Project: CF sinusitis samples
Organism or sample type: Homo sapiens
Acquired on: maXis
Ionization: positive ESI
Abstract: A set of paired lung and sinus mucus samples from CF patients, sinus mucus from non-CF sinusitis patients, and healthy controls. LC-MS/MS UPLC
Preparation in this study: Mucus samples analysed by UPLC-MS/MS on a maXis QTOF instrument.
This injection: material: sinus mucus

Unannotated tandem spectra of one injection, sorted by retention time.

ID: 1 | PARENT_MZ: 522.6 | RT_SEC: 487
#mass/charge,norm. int.
111.1,0.18
184.1,0.22
222.9,0.17
227.0,0.17
252.9,0.16
270.3,0.18
283.9,0.16
285.1,0.19
370.9,0.16
415.0,0.23
432.8,0.21
456.8,0.20
520.3,0.19
522.6,1.00
//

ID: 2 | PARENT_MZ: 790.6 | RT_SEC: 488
#mass/charge,norm. int.
124.5,0.19
184.1,1.00
230.1,0.23
238.5,0.23
315.2,0.20
341.3,0.28
493.8,0.20
536.4,0.21
605.6,0.46
606.6,0.28
638.8,0.24
656.2,0.34
678.2,0.21
790.6,0.20
//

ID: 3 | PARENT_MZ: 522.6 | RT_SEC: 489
#mass/charge,norm. int.
138.1,0.17
184.1,0.16
213.1,0.14
271.3,0.15
374.9,0.15
385.2,0.14
392.9,0.15
397.1,0.14
398.9,0.15
407.5,0.14
448.3,0.15
460.8,0.19
491.8,0.16
522.6,1.00
//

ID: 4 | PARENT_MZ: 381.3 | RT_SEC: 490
#mass/charge,norm. int.
108.0,0.33
155.0,0.39
224.9,0.35
279.2,0.35
289.5,0.33
295.2,1.00
295.3,0.35
299.1,0.30
310.1,0.33
313.2,0.75
314.2,0.39
321.2,0.39
331.2,0.95
349.2,0.38
//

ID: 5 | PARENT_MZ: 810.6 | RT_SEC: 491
#mass/charge,norm. int.
133.1,0.11
147.1,0.13
176.0,0.11
177.1,0.11
184.1,1.00
186.1,0.12
208.0,0.12
341.3,0.13
417.3,0.11
493.8,0.14
666.1,0.13
736.4,0.12
808.5,0.20
808.6,0.16
//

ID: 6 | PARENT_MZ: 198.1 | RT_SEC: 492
#mass/charge,norm. int.
95.1,0.49
98.0,0.51
116.9,0.57
121.0,0.50
122.9,0.57
128.1,0.44
137.0,0.45
140.0,0.62
156.6,0.67
157.0,0.91
158.0,0.55
175.0,1.00
184.1,0.48
188.6,0.56
//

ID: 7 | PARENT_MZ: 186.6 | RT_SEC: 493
#mass/charge,norm. int.
95.1,0.30
97.1,0.33
98.1,0.44
106.9,0.28
110.1,0.31
116.1,0.39
119.0,0.35
125.0,0.39
137.1,0.28
144.0,0.31
148.1,0.30
149.1,1.00
151.1,0.32
174.1,0.31
//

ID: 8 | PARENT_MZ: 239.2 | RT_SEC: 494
#mass/charge,norm. int.
98.0,0.43
113.0,0.32
116.9,0.34
117.0,0.49
120.1,0.48
134.9,1.00
135.9,0.43
136.9,0.32
137.1,0.38
139.1,0.44
140.1,0.38
153.0,0.61
221.1,0.29
223.1,0.29
//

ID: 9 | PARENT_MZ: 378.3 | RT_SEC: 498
#mass/charge,norm. int.
112.0,1.00
112.5,0.27
206.0,0.10
223.1,0.58
245.2,0.42
245.7,0.21
246.2,0.14
276.9,0.10
321.2,0.15
323.2,0.23
339.2,0.14
341.2,0.23
341.3,0.12
359.3,0.25
//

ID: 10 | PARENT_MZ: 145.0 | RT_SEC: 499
#mass/charge,norm. int.
103.1,0.33
104.0,0.41
106.0,0.45
106.0,0.28
122.0,1.00
134.0,0.39
//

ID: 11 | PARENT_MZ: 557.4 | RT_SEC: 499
#mass/charge,norm. int.
177.1,0.40
258.1,0.44
271.0,0.40
282.1,0.44
283.3,0.41
288.9,0.42
350.8,0.46
378.3,1.00
378.8,0.89
379.3,0.59
385.8,0.44
400.8,0.54
412.2,0.46
416.3,0.49
//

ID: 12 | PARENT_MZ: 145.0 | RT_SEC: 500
#mass/charge,norm. int.
79.1,0.05
104.0,0.73
104.1,0.48
106.0,0.41
106.0,0.53
122.0,0.22
131.1,0.08
131.1,0.14
132.0,1.00
132.1,0.48
134.0,0.42
143.0,0.48
//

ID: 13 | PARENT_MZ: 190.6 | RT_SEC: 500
#mass/charge,norm. int.
107.1,0.35
108.9,0.23
122.0,0.27
134.1,0.22
134.9,0.26
149.1,1.00
150.1,0.24
153.0,0.24
153.0,0.21
154.3,0.05
160.1,0.23
174.0,0.33
181.1,0.22
191.0,0.17
//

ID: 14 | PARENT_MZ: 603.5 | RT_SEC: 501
#mass/charge,norm. int.
125.1,0.57
159.0,0.51
262.9,0.50
271.1,0.79
321.2,0.55
321.2,0.48
322.2,0.50
333.1,0.78
339.2,1.00
340.2,0.48
395.2,0.55
412.2,0.62
495.2,0.49
506.3,0.52
//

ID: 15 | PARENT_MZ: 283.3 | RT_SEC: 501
#mass/charge,norm. int.
97.1,0.70
102.1,0.95
121.1,0.89
122.1,0.87
128.1,0.97
134.1,0.83
135.1,1.00
139.0,0.81
200.9,0.68
206.2,0.89
206.9,0.84
236.9,0.94
256.1,0.73
270.9,0.83
//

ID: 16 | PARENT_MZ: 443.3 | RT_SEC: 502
#mass/charge,norm. int.
99.0,0.07
131.0,0.12
137.0,0.10
201.1,0.09
253.1,0.07
323.2,0.62
324.2,0.22
341.2,1.00
341.4,0.07
342.2,0.19
359.2,0.75
360.3,0.12
377.3,0.10
409.3,0.07
//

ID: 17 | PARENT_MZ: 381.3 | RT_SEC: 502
#mass/charge,norm. int.
112.0,0.67
131.0,0.51
163.1,0.33
225.1,0.37
321.9,0.33
325.2,0.52
341.2,0.87
341.3,0.37
342.2,1.00
346.2,0.70
359.3,0.55
360.3,0.78
363.2,0.35
381.3,0.50
//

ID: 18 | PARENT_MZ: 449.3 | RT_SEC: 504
#mass/charge,norm. int.
91.0,0.24
109.1,0.23
137.0,0.26
245.1,0.55
248.0,0.31
289.2,0.29
329.2,0.76
345.2,0.27
363.2,0.33
367.2,0.24
371.3,0.25
381.3,1.00
382.3,0.33
409.3,0.31
//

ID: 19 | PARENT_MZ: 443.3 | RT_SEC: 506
#mass/charge,norm. int.
113.0,0.14
137.0,0.10
241.0,0.09
250.7,0.11
259.2,0.09
293.2,0.09
323.2,0.64
324.2,0.17
334.3,0.09
341.2,1.00
342.2,0.17
359.2,0.60
360.3,0.25
377.3,0.14
//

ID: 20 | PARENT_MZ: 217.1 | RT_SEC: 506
#mass/charge,norm. int.
95.1,0.29
99.0,0.25
100.0,0.24
109.1,0.22
113.0,0.36
117.0,0.27
123.1,0.32
131.0,1.00
136.1,0.27
149.0,0.21
153.0,0.23
158.1,0.22
192.6,0.28
217.1,0.20
//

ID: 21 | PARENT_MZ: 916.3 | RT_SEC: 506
#mass/charge,norm. int.
198.0,0.18
251.2,0.22
259.2,0.22
378.3,0.24
378.8,0.22
381.3,0.30
390.2,0.17
488.6,0.19
553.6,0.19
555.3,0.24
557.5,1.00
558.0,0.45
558.5,0.29
558.9,0.19
//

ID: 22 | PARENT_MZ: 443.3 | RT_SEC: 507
#mass/charge,norm. int.
131.0,0.10
177.0,0.15
323.2,0.88
325.2,0.09
341.2,1.00
342.2,0.30
344.3,0.11
354.9,0.09
359.2,0.87
359.9,0.12
360.3,0.23
415.3,0.09
441.4,0.12
443.3,0.11
//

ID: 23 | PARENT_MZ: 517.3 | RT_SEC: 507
#mass/charge,norm. int.
131.0,0.34
159.0,0.85
174.9,0.39
245.7,0.46
290.0,0.35
329.2,0.30
370.2,0.44
381.3,1.00
382.3,0.34
426.0,0.42
475.2,0.32
515.4,0.31
517.3,0.31
517.4,0.31
//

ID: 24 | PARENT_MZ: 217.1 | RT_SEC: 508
#mass/charge,norm. int.
109.1,0.49
110.0,0.58
131.0,1.00
134.0,0.44
134.1,0.39
136.0,0.60
149.0,0.38
160.1,0.43
191.5,0.40
192.6,0.50
201.6,0.57
207.1,0.51
209.1,0.45
217.1,0.42
//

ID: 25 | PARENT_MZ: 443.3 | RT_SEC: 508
#mass/charge,norm. int.
165.0,0.24
195.1,0.27
199.0,0.22
262.6,0.28
287.1,0.34
317.2,0.31
323.2,0.76
324.2,0.25
332.2,0.23
341.2,1.00
346.2,0.25
359.2,0.63
360.2,0.42
423.3,0.27
//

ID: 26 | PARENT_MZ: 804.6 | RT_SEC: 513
#mass/charge,norm. int.
163.1,0.36
184.1,1.00
186.1,0.29
201.0,0.32
213.1,0.27
259.7,0.29
271.2,0.30
456.0,0.27
621.5,0.50
622.5,0.35
623.5,0.29
745.5,0.61
746.5,0.56
804.6,0.66
//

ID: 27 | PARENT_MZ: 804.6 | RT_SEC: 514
#mass/charge,norm. int.
123.1,0.27
147.0,0.32
184.1,1.00
199.0,0.30
312.9,0.25
399.7,0.32
428.9,0.24
466.9,0.23
556.8,0.25
621.5,0.58
668.7,0.25
745.5,0.57
801.5,0.24
804.6,0.50
//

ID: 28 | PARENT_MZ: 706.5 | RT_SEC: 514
#mass/charge,norm. int.
133.1,0.13
184.1,1.00
196.1,0.11
244.2,0.09
268.5,0.13
302.9,0.08
362.9,0.10
394.9,0.09
418.9,0.10
453.8,0.08
480.8,0.08
526.8,0.14
545.8,0.09
596.8,0.08
//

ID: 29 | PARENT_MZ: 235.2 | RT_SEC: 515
#mass/charge,norm. int.
107.1,0.51
120.1,0.14
122.0,0.67
136.1,0.45
166.4,0.60
183.1,0.33
204.9,0.50
220.1,0.56
235.1,1.00
//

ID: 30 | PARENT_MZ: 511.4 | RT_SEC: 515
#mass/charge,norm. int.
186.5,0.10
222.9,0.09
242.9,0.09
303.2,0.08
304.9,0.08
351.2,0.11
391.2,0.07
394.8,0.08
408.8,0.09
445.4,0.11
469.8,0.10
478.3,0.09
511.4,1.00
511.5,0.08
//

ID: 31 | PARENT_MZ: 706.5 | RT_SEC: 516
#mass/charge,norm. int.
134.1,0.08
135.0,0.10
144.1,0.10
184.1,1.00
185.1,0.14
226.9,0.10
228.0,0.11
267.2,0.08
333.2,0.09
340.3,0.11
343.2,0.11
522.8,0.08
706.5,0.13
706.6,0.09
//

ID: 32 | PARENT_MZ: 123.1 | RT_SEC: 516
#mass/charge,norm. int.
106.1,1.00
107.1,0.32
108.1,0.33
120.1,0.33
//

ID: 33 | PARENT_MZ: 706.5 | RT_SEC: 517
#mass/charge,norm. int.
129.1,0.08
184.1,1.00
185.1,0.25
188.6,0.09
191.6,0.10
277.2,0.09
300.9,0.09
320.9,0.10
333.2,0.10
356.9,0.09
362.9,0.08
382.8,0.09
474.8,0.08
536.3,0.09
//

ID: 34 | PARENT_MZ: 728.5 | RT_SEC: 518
#mass/charge,norm. int.
151.1,0.39
177.1,0.44
184.1,0.76
201.0,0.40
238.6,0.42
307.3,0.46
337.3,1.00
339.3,0.64
394.3,0.43
421.2,0.41
523.5,0.58
528.8,0.44
669.4,0.52
728.5,0.80
//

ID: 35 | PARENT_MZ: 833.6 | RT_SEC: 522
#mass/charge,norm. int.
184.1,1.00
200.9,0.30
202.1,0.37
267.0,0.35
474.5,0.31
502.3,0.33
523.6,0.36
606.8,0.29
610.8,0.30
645.8,0.32
649.5,0.40
773.5,0.83
830.6,0.37
833.6,0.34
//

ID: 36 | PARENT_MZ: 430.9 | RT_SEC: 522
#mass/charge,norm. int.
137.1,0.27
139.0,0.41
159.0,1.00
230.1,0.27
232.1,0.29
252.6,0.38
302.0,0.35
306.2,0.31
317.2,0.33
322.9,0.30
335.2,0.30
340.4,0.28
367.2,0.38
408.1,0.39
//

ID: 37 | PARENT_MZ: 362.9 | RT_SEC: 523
#mass/charge,norm. int.
91.0,0.46
159.0,1.00
218.9,0.40
220.1,0.34
221.4,0.42
226.9,0.43
231.2,0.36
246.9,0.34
249.1,0.38
278.9,0.37
284.9,0.40
300.9,0.32
307.1,0.32
363.2,0.83
//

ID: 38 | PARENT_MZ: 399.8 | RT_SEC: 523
#mass/charge,norm. int.
124.1,0.44
194.9,0.54
199.0,0.61
217.1,0.46
262.9,0.48
272.2,0.46
272.9,0.50
283.1,0.42
286.3,0.48
303.1,0.60
321.2,0.79
339.2,1.00
378.3,0.54
397.3,0.46
//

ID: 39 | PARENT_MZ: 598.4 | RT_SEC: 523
#mass/charge,norm. int.
127.0,0.28
157.1,0.43
166.1,0.38
180.1,0.36
210.1,0.34
227.0,0.54
248.5,0.47
325.9,0.37
336.3,0.29
366.9,0.28
460.9,0.29
502.8,0.36
596.2,0.33
598.4,1.00
//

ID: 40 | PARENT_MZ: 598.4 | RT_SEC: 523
#mass/charge,norm. int.
188.1,0.57
228.2,0.54
264.2,0.43
269.2,0.51
358.3,0.39
368.9,0.38
399.8,0.41
445.2,0.44
470.1,0.48
526.8,0.38
530.4,0.38
554.4,0.39
559.8,0.39
598.4,1.00
//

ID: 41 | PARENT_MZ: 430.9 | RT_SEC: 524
#mass/charge,norm. int.
159.0,1.00
200.9,0.51
212.1,0.40
255.2,0.46
262.2,0.50
283.1,0.41
283.3,0.49
300.9,0.42
322.2,0.42
335.7,0.42
339.2,0.55
372.4,0.59
373.1,0.42
387.2,0.44
//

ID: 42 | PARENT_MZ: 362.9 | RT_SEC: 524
#mass/charge,norm. int.
91.0,0.21
159.0,1.00
161.2,0.12
188.9,0.14
198.9,0.20
226.9,0.41
278.9,0.25
300.9,0.37
302.9,0.21
360.4,0.19
361.2,0.24
362.6,0.12
363.2,0.17
363.3,0.49
//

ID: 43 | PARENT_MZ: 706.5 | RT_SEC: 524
#mass/charge,norm. int.
125.0,0.09
184.1,1.00
185.1,0.13
219.1,0.10
227.0,0.12
234.1,0.09
239.1,0.09
249.5,0.09
278.1,0.09
346.0,0.09
349.3,0.09
381.3,0.10
437.8,0.09
706.5,0.20
//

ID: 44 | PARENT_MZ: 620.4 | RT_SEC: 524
#mass/charge,norm. int.
133.1,0.55
147.1,0.73
192.1,0.63
250.5,0.58
251.9,0.51
289.2,0.44
324.2,0.60
371.3,0.44
372.2,0.53
431.8,0.51
548.5,0.56
550.8,0.50
554.8,0.50
620.4,1.00
//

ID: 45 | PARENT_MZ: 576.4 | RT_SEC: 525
#mass/charge,norm. int.
159.0,0.21
191.1,0.20
227.0,0.26
236.9,0.21
278.9,0.23
335.2,0.24
444.8,0.34
445.9,0.30
491.3,0.22
495.3,0.24
526.8,0.22
545.3,0.26
562.0,0.30
576.4,1.00
//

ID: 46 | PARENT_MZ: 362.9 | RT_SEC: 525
#mass/charge,norm. int.
159.0,1.00
179.1,0.30
226.9,0.46
237.1,0.32
254.9,0.28
278.9,0.22
293.1,0.20
300.9,0.48
319.2,0.22
352.8,0.27
359.3,0.19
361.2,0.30
361.4,0.21
363.2,0.75
//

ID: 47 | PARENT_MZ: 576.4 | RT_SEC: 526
#mass/charge,norm. int.
159.0,0.29
193.1,0.22
227.0,0.25
309.1,0.21
389.3,0.20
395.3,0.22
440.8,0.24
450.8,0.21
478.3,0.33
483.9,0.23
504.3,0.26
520.6,0.23
548.8,0.20
576.4,1.00
//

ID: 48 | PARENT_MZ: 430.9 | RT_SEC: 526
#mass/charge,norm. int.
139.0,0.36
147.1,0.40
158.5,0.38
159.0,1.00
161.0,0.31
168.1,0.50
280.3,0.49
311.3,0.40
312.3,0.35
312.7,0.37
321.2,0.31
420.2,0.32
428.4,0.32
429.4,0.36
//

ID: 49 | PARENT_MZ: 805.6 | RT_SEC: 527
#mass/charge,norm. int.
179.0,0.31
184.1,1.00
185.1,0.37
266.7,0.31
276.4,0.38
381.3,0.32
478.3,0.28
601.6,0.34
621.5,0.60
622.5,0.33
715.7,0.29
745.5,0.35
746.5,0.46
805.6,0.86
//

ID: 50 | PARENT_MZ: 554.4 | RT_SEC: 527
#mass/charge,norm. int.
117.1,0.20
159.0,0.21
187.1,0.21
216.9,0.19
227.0,0.22
292.2,0.26
328.1,0.24
418.9,0.23
449.4,0.23
483.3,0.22
551.6,0.20
551.9,0.22
552.0,0.22
554.4,1.00
//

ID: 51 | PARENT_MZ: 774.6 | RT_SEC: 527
#mass/charge,norm. int.
131.1,0.39
133.1,0.39
159.1,0.46
184.1,1.00
202.6,0.52
217.1,0.41
223.6,0.68
231.6,0.43
362.9,0.39
430.9,0.63
610.4,0.50
666.4,0.39
771.6,0.40
774.6,0.99
//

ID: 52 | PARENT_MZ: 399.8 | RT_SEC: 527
#mass/charge,norm. int.
151.1,0.71
173.1,0.78
179.1,0.66
194.9,0.66
237.7,0.73
243.2,0.67
281.2,0.76
301.0,0.65
313.2,0.78
316.0,0.95
321.2,0.74
339.2,1.00
358.1,0.67
365.3,0.72
//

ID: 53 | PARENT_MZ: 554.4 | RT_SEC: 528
#mass/charge,norm. int.
124.1,0.31
179.1,0.21
188.1,0.22
227.0,0.22
229.0,0.23
232.0,0.19
281.9,0.17
347.9,0.16
422.3,0.23
478.3,0.20
491.8,0.22
532.0,0.17
552.3,0.23
554.4,1.00
//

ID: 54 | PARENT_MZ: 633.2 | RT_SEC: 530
#mass/charge,norm. int.
147.1,0.18
159.0,0.27
227.0,1.00
257.0,0.26
275.2,0.15
276.1,0.16
309.9,0.20
353.2,0.16
411.2,0.22
424.5,0.18
461.3,0.16
498.8,0.17
599.5,0.17
633.2,0.67
//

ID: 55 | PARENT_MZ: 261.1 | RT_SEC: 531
#mass/charge,norm. int.
131.0,0.63
142.0,0.56
261.1,1.00
//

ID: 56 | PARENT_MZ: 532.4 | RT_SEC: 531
#mass/charge,norm. int.
236.1,0.45
296.2,0.50
329.2,0.67
330.3,0.42
450.8,0.46
451.2,0.48
462.2,0.52
465.2,0.50
465.4,0.40
466.2,0.47
483.9,0.46
490.2,0.49
496.3,0.67
532.4,1.00
//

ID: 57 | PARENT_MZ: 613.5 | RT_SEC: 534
#mass/charge,norm. int.
177.1,0.14
184.1,0.14
251.1,0.18
307.2,0.15
308.9,0.16
325.1,0.15
329.2,1.00
330.2,0.26
335.2,0.18
476.2,0.19
536.8,0.18
610.4,0.17
611.4,0.18
613.3,0.51
//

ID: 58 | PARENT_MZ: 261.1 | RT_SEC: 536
#mass/charge,norm. int.
95.1,0.38
98.0,0.41
131.0,1.00
174.0,0.34
183.0,0.55
200.9,0.25
204.2,0.47
219.1,0.46
220.1,0.41
225.1,0.32
261.2,0.36
//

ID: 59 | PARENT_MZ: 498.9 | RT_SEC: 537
#mass/charge,norm. int.
91.0,0.36
123.0,0.47
150.1,0.36
159.0,1.00
160.0,0.44
172.1,0.40
227.0,0.70
230.9,0.43
240.9,0.37
263.2,0.36
300.9,0.37
322.9,0.56
340.8,0.35
441.3,0.39
//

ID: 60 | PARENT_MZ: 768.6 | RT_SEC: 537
#mass/charge,norm. int.
164.0,0.25
184.1,1.00
227.0,0.32
297.2,0.13
329.2,0.14
340.6,0.13
362.9,0.26
387.2,0.13
393.3,0.13
439.2,0.13
526.9,0.13
579.6,0.13
766.5,0.15
768.6,0.17
//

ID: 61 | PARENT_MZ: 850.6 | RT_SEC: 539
#mass/charge,norm. int.
138.6,0.28
147.0,0.44
184.1,0.40
227.0,0.27
263.5,0.33
558.8,0.27
576.9,0.42
602.8,0.25
715.2,0.26
782.1,0.30
782.6,0.89
783.6,1.00
784.6,0.31
848.6,0.35
//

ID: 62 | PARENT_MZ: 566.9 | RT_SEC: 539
#mass/charge,norm. int.
159.0,0.77
201.0,0.21
227.0,1.00
295.0,0.17
299.0,0.23
303.2,0.20
327.2,0.18
342.8,0.19
353.3,0.22
381.2,0.21
450.3,0.16
463.2,0.26
498.8,0.20
502.2,0.16
//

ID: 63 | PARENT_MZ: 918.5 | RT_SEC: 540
#mass/charge,norm. int.
129.1,0.47
209.1,0.51
227.0,0.47
321.2,0.47
362.9,0.67
416.2,0.49
647.9,0.46
722.2,0.51
780.6,0.55
782.6,1.00
782.6,0.66
783.6,0.81
832.6,0.50
900.6,0.47
//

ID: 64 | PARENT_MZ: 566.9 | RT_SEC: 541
#mass/charge,norm. int.
137.0,0.20
159.0,0.85
174.1,0.20
227.0,1.00
228.0,0.21
255.2,0.19
360.9,0.16
390.9,0.28
459.5,0.16
502.8,0.17
523.3,0.16
534.9,0.18
565.3,0.18
566.7,0.21
//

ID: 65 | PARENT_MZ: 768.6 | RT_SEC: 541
#mass/charge,norm. int.
159.0,0.47
180.1,0.28
184.1,1.00
213.1,0.24
227.0,0.51
362.9,0.34
413.3,0.31
430.9,0.46
470.6,0.28
644.8,0.25
709.5,0.24
754.5,0.31
766.6,0.29
768.6,0.32
//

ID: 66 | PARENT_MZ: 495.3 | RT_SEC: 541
#mass/charge,norm. int.
91.0,0.09
138.1,0.09
159.0,0.13
161.1,0.08
163.1,0.11
207.1,0.08
220.9,0.08
226.9,0.12
227.1,0.08
242.9,0.08
357.2,0.09
382.8,0.10
384.8,0.08
495.3,1.00
//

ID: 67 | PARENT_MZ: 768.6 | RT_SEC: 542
#mass/charge,norm. int.
147.0,0.29
184.1,0.48
238.7,0.29
268.5,0.32
309.2,0.29
328.2,0.27
348.4,0.33
362.9,0.26
381.3,0.37
409.3,0.30
413.3,1.00
430.9,0.50
766.6,0.35
768.6,0.85
//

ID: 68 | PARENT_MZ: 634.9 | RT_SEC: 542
#mass/charge,norm. int.
117.1,0.23
159.0,0.25
173.1,0.18
227.0,1.00
252.2,0.15
255.1,0.19
277.1,0.15
306.2,0.23
362.9,0.25
364.6,0.23
367.2,0.14
430.8,0.16
498.3,0.19
632.4,0.16
//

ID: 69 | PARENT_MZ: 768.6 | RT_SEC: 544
#mass/charge,norm. int.
147.0,0.16
150.1,1.00
151.1,0.11
151.1,0.23
184.1,0.76
227.0,0.14
234.1,0.13
409.3,0.27
410.3,0.11
413.3,0.14
430.9,0.11
723.5,0.14
765.6,0.17
768.6,0.12
//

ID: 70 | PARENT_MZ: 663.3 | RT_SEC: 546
#mass/charge,norm. int.
133.1,0.32
225.0,0.30
226.9,0.27
237.2,0.30
263.2,0.30
268.1,0.29
281.2,0.30
288.7,0.33
335.2,0.28
621.3,0.48
643.3,1.00
660.3,0.69
661.3,0.43
661.3,0.27
//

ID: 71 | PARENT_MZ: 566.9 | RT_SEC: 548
#mass/charge,norm. int.
123.1,0.18
141.0,0.19
159.0,0.70
171.8,0.16
195.0,0.19
227.0,1.00
228.0,0.16
276.1,0.16
292.9,0.16
322.9,0.22
329.3,0.14
430.8,0.21
478.3,0.15
564.4,0.18
//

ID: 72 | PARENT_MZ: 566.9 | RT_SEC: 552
#mass/charge,norm. int.
159.0,0.34
227.0,1.00
228.0,0.23
301.2,0.15
302.9,0.17
306.9,0.16
314.2,0.15
319.2,0.24
362.9,0.17
390.9,0.23
434.9,0.21
480.8,0.16
545.2,0.14
565.4,0.19
//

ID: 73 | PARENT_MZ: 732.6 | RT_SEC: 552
#mass/charge,norm. int.
125.0,0.13
131.1,0.07
159.0,0.10
184.1,1.00
185.1,0.09
227.0,0.07
312.3,0.08
314.3,0.07
339.3,0.10
381.2,0.09
537.5,0.07
589.5,0.09
628.8,0.07
732.6,0.17
//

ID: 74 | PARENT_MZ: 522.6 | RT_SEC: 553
#mass/charge,norm. int.
108.0,0.07
138.1,0.09
227.0,0.07
270.3,0.07
293.2,0.07
298.9,0.08
300.9,0.07
308.1,0.09
322.9,0.13
417.6,0.08
467.9,0.08
488.3,0.07
519.9,0.10
522.6,1.00
//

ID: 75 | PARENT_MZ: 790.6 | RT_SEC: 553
#mass/charge,norm. int.
168.1,0.16
184.1,1.00
194.1,0.15
226.9,0.25
268.3,0.15
341.3,0.17
355.3,0.18
605.6,0.49
606.5,0.18
731.5,0.21
733.5,0.18
786.6,0.17
787.6,0.15
790.6,0.15
//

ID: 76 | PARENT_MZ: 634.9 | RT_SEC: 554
#mass/charge,norm. int.
159.0,0.65
201.0,0.19
227.0,1.00
229.0,0.20
276.1,0.19
294.9,0.17
297.3,0.17
362.9,0.17
417.2,0.24
432.8,0.20
438.5,0.19
516.5,0.16
575.3,0.17
634.7,0.34
//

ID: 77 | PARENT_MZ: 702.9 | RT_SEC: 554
#mass/charge,norm. int.
125.0,0.14
161.1,0.13
184.1,1.00
196.1,0.14
213.1,0.12
227.0,0.64
294.9,0.21
307.2,0.15
362.9,0.27
370.2,0.17
415.9,0.13
438.5,0.18
561.5,0.13
567.3,0.13
//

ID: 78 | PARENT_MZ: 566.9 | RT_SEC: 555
#mass/charge,norm. int.
91.0,0.21
149.1,0.18
159.0,0.61
159.4,0.15
227.0,1.00
228.0,0.20
228.2,0.16
229.0,0.22
322.9,0.17
413.3,0.17
463.3,0.17
478.3,0.15
478.8,0.17
564.4,0.16
//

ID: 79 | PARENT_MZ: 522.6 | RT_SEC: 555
#mass/charge,norm. int.
116.1,0.06
127.1,0.09
200.9,0.05
270.3,0.11
271.3,0.06
283.3,0.07
289.9,0.05
294.1,0.05
310.3,0.07
451.3,0.06
488.8,0.06
499.8,0.09
520.1,0.06
522.6,1.00
//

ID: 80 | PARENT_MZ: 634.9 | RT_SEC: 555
#mass/charge,norm. int.
150.1,0.15
159.0,0.31
162.1,0.13
202.0,0.14
227.0,1.00
241.9,0.16
264.3,0.15
269.1,0.13
295.0,0.19
438.5,0.14
438.5,0.18
473.8,0.16
515.4,0.17
633.2,0.14
//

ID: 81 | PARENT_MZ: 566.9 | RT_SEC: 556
#mass/charge,norm. int.
125.1,0.19
144.1,0.17
159.0,0.23
211.1,0.16
227.0,1.00
228.0,0.21
267.1,0.20
285.3,0.14
305.2,0.17
324.1,0.15
360.2,0.19
431.2,0.15
438.5,0.21
563.8,0.15
//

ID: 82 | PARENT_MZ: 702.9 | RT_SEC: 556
#mass/charge,norm. int.
159.0,0.11
160.0,0.09
184.1,1.00
185.1,0.07
227.0,0.56
339.3,0.14
362.0,0.08
362.9,0.13
395.3,0.09
432.8,0.08
503.3,0.08
563.6,0.11
633.4,0.08
700.5,0.09
//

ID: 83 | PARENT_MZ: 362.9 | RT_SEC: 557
#mass/charge,norm. int.
91.0,0.41
105.0,0.28
149.1,0.29
159.0,1.00
195.1,0.28
227.0,0.34
234.1,0.27
240.1,0.39
241.1,0.34
252.9,0.28
270.3,0.38
305.1,0.26
363.2,0.26
363.3,0.32
//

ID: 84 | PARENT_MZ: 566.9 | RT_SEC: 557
#mass/charge,norm. int.
123.0,0.08
159.0,0.46
160.0,0.09
209.1,0.10
211.0,0.08
216.9,0.08
227.0,1.00
229.0,0.09
390.9,0.08
411.9,0.08
425.2,0.08
431.3,0.09
541.1,0.12
564.4,0.09
//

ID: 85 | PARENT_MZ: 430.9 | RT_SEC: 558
#mass/charge,norm. int.
91.0,0.27
159.0,1.00
177.0,0.20
226.9,0.18
227.0,0.14
228.0,0.25
242.9,0.19
258.0,0.13
277.1,0.16
300.9,0.26
311.3,0.17
367.2,0.18
429.3,0.16
431.3,0.16
//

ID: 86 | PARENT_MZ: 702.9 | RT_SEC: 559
#mass/charge,norm. int.
125.0,0.13
159.0,0.14
184.1,0.82
185.1,0.18
227.0,1.00
265.3,0.14
280.3,0.14
313.2,0.14
357.2,0.14
362.9,0.32
458.3,0.16
461.3,0.15
520.8,0.15
563.5,0.13
//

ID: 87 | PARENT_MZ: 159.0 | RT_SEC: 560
#mass/charge,norm. int.
61.2,0.04
105.1,0.41
115.1,0.41
119.1,0.30
145.1,0.67
146.1,1.00
159.1,0.31
//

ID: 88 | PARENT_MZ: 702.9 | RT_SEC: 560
#mass/charge,norm. int.
159.0,0.23
184.1,0.71
227.0,1.00
237.1,0.10
261.3,0.10
267.1,0.10
284.9,0.12
294.9,0.14
333.2,0.13
362.9,0.22
415.9,0.11
430.9,0.16
537.8,0.10
590.4,0.11
//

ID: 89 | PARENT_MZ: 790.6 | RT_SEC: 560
#mass/charge,norm. int.
125.0,0.21
169.1,0.23
171.1,0.28
184.1,1.00
227.0,0.28
253.1,0.21
348.2,0.21
605.6,0.26
606.6,0.35
644.9,0.21
671.8,0.22
771.8,0.27
788.6,0.28
790.6,0.22
//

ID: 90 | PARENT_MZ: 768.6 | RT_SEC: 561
#mass/charge,norm. int.
164.0,0.33
184.1,1.00
227.0,0.54
284.0,0.21
295.9,0.19
362.9,0.35
363.0,0.19
413.3,0.21
430.9,0.19
493.3,0.18
709.5,0.36
711.5,0.41
768.6,0.18
768.6,0.19
//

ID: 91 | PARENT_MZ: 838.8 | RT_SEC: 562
#mass/charge,norm. int.
184.1,0.69
208.0,0.31
227.0,1.00
294.9,0.36
311.9,0.33
430.9,0.76
522.8,0.33
585.1,0.32
679.3,0.32
717.7,0.34
774.6,0.29
836.5,0.31
836.6,0.34
838.7,0.35
//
